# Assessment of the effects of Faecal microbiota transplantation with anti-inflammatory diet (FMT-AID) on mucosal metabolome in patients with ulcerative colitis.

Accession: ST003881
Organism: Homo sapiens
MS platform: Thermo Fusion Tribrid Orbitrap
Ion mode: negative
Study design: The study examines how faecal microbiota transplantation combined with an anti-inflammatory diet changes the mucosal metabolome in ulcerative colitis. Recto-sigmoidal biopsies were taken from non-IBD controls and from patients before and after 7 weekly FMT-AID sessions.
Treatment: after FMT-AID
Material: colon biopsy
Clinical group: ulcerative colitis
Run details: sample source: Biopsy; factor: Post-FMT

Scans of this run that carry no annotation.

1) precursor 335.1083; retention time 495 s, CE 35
```
[50.9945,471]
[81.9298,514]
[100.9335,999]
[137.0749,529]
[147.9774,438]
[164.1399,455]
[176.0114,471]
[219.7740,564]
[232.7532,484]
[243.8805,509]
[245.8964,535]
[261.8904,892]
[288.0058,562]
[317.2218,526]
```

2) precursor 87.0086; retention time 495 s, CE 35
```
[59.2582,681]
[87.0085,999]
```

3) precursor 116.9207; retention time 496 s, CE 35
```
[73.0292,52]
[99.9255,999]
```

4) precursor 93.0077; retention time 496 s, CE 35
```
[52.3601,981]
[53.0702,959]
[70.0286,900]
[70.8561,999]
```

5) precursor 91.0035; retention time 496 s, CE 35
```
[66.7902,959]
[71.1825,813]
[71.8976,999]
[88.5208,878]
```

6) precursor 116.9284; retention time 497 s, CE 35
```
[73.0291,46]
[99.9255,999]
[116.9282,809]
```

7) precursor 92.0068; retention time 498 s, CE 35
```
[52.3088,899]
[59.3472,897]
[64.3976,783]
[66.0358,765]
[72.3471,804]
[81.8889,999]
[82.3663,836]
[85.6858,781]
```

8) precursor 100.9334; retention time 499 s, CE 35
```
[58.0323,192]
[83.9307,377]
[97.9676,204]
[100.9334,999]
```

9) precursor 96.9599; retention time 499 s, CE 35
```
[62.2783,31]
[70.3664,28]
[77.1473,30]
[78.9587,691]
[79.9570,535]
[96.9598,999]
```

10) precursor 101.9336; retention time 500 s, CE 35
```
[53.1444,811]
[55.8796,909]
[57.8614,805]
[64.7457,939]
[74.3120,945]
[78.5415,920]
[87.6673,995]
[87.9983,999]
```

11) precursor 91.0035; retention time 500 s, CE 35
```
[59.5478,999]
[63.8133,880]
[71.8714,904]
[89.1910,946]
```

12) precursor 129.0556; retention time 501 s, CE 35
```
[94.8823,45]
[97.9310,87]
[98.9388,999]
[129.0560,51]
```

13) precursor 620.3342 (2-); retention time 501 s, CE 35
```
[53.1238,70]
[54.8870,68]
[55.3093,73]
[64.7037,74]
[81.8587,67]
[83.2557,90]
[97.3591,72]
[110.0242,100]
[116.0715,452]
[172.1086,98]
[173.5404,999]
[186.0880,112]
[187.2498,72]
[225.3151,62]
[243.1103,163]
[243.1465,117]
[245.4097,79]
[248.4841,68]
[303.7578,65]
[342.2148,74]
[432.2598,92]
[569.3038,289]
[593.3314,464]
[599.3145,87]
[617.1831,91]
[681.4542,97]
[874.9142,77]
[1210.7585,97]
```

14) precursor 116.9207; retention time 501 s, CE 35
```
[73.0292,46]
[99.9255,999]
```

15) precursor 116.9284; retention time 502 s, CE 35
```
[73.0292,48]
[99.9255,999]
[116.9282,738]
```

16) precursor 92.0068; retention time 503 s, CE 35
```
[50.4003,904]
[57.4057,999]
[59.7063,856]
[63.3727,793]
[70.6208,835]
[88.2889,809]
```

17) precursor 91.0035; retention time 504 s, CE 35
```
[81.1067,999]
```

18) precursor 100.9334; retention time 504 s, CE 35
```
[74.9971,201]
[83.9305,559]
[100.9333,999]
```

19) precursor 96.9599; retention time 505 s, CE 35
```
[60.9074,33]
[78.9587,711]
[79.9570,462]
[96.9598,999]
```

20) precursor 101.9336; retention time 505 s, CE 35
```
[59.5166,999]
[61.3192,888]
[73.0031,898]
[75.6613,890]
[85.9888,811]
```

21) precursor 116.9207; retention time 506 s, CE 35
```
[73.0293,54]
[99.9255,999]
```

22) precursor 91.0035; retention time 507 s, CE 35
```
[51.9002,936]
[70.0564,981]
[70.0796,999]
[77.0754,916]
```

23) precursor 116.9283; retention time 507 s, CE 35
```
[73.0292,46]
[99.9255,999]
[116.9282,818]
```

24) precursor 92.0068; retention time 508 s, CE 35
```
[53.3621,925]
[63.3479,999]
[87.8056,874]
[89.7086,848]
```

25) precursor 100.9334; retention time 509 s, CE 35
```
[64.9005,166]
[83.9308,256]
[100.9334,999]
```

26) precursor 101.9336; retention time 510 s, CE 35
```
[52.2456,893]
[67.5879,874]
[68.1430,956]
[69.8190,897]
[73.8692,923]
[74.3884,813]
[74.9201,815]
[80.4959,836]
[83.6380,999]
```

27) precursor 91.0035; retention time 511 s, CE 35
```
[54.2874,927]
[59.3168,837]
[59.5135,951]
[61.1694,868]
[74.0042,999]
[79.2524,992]
[85.0293,958]
```

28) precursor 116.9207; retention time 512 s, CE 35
```
[73.0292,45]
[99.9255,999]
```

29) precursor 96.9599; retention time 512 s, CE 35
```
[51.1842,35]
[56.8877,39]
[60.5633,35]
[69.4721,36]
[78.9588,653]
[79.9571,450]
[96.9598,999]
```

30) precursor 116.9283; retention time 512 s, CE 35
```
[73.0292,47]
[99.9255,999]
[116.9282,945]
```

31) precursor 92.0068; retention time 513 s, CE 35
```
[55.4212,823]
[73.3901,999]
[82.1247,951]
```

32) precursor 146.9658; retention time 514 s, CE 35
```
[61.9880,999]
[102.9318,49]
```

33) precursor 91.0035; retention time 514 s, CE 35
```
[51.3344,999]
[53.1437,770]
[53.2583,777]
[54.2109,738]
[56.2167,824]
[58.6807,882]
[65.8357,988]
[83.9845,879]
```

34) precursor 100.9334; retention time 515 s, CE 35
```
[56.9647,206]
[60.0520,182]
[83.9306,466]
[100.9333,999]
```

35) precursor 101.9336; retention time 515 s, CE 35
```
[54.7758,768]
[56.9271,873]
[61.8959,999]
[64.6901,788]
[64.9156,841]
[68.1302,867]
```

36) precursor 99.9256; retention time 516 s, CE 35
```
[52.4537,947]
[59.4880,798]
[61.9597,858]
[63.6159,861]
[64.7496,833]
[79.8690,826]
[92.4878,904]
[95.7386,925]
[96.2386,955]
[97.7655,830]
[99.9255,999]
```

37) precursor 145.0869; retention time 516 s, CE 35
```
[83.9306,44]
[99.0814,63]
[99.9255,100]
[100.9333,999]
```

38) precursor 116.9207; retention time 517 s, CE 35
```
[99.9255,999]
```

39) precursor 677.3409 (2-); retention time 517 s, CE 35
```
[56.4292,73]
[57.6367,75]
[60.9415,86]
[65.8255,83]
[75.1570,85]
[89.8667,74]
[96.0087,92]
[99.0562,222]
[110.0245,82]
[141.0667,299]
[145.0982,122]
[173.5387,678]
[189.0700,999]
[243.2656,100]
[358.7652,74]
[375.6287,87]
[422.2979,82]
[437.9707,74]
[462.2337,89]
[547.5073,102]
[702.0927,89]
[760.5387,87]
[976.3168,90]
[1225.5916,94]
[1338.3137,89]
```

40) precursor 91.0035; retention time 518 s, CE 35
```
[51.8360,935]
[52.8075,798]
[55.7046,772]
[56.2804,956]
[57.9893,933]
[58.7011,842]
[59.0734,842]
[60.4430,911]
[63.6519,999]
[64.6652,778]
[69.3160,794]
[71.0281,831]
[81.5483,887]
```

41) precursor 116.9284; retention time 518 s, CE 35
```
[73.0291,48]
[99.9255,999]
[116.9282,798]
```

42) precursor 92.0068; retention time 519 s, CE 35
```
[50.4165,955]
[54.1802,951]
[57.0772,994]
[62.0906,999]
[71.2338,813]
[79.7930,962]
[89.0916,983]
```

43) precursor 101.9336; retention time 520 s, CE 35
```
[61.7638,999]
[66.6033,786]
[66.9096,886]
[67.3060,812]
[71.1844,854]
[73.8308,835]
```

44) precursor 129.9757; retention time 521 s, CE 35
```
[61.9880,999]
[100.9334,54]
```

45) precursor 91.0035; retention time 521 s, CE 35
```
[59.8033,809]
[62.5755,933]
[65.1479,912]
[77.1533,999]
```

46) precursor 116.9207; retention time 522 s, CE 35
```
[73.0292,50]
[99.9255,999]
```

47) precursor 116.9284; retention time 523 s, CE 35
```
[73.0291,46]
[99.9255,999]
[116.9282,750]
```

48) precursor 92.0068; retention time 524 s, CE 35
```
[52.8572,999]
[52.9948,876]
[64.0451,944]
[69.4215,868]
[70.4283,874]
[74.3951,907]
```

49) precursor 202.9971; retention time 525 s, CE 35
```
[54.9793,108]
[55.0353,96]
[61.9805,95]
[79.9572,309]
[79.9696,112]
[88.0650,125]
[107.0373,137]
[123.0084,117]
[123.0447,999]
[149.9707,176]
[149.9790,160]
[149.9869,243]
[149.9952,210]
[150.0028,133]
[170.9992,402]
```

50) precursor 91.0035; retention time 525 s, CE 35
```
[51.8731,999]
[56.0550,809]
[61.9559,696]
[77.4607,807]
[83.1450,799]
```

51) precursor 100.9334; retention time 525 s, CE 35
```
[83.9304,348]
[95.9162,139]
[96.9535,126]
[100.9333,999]
```
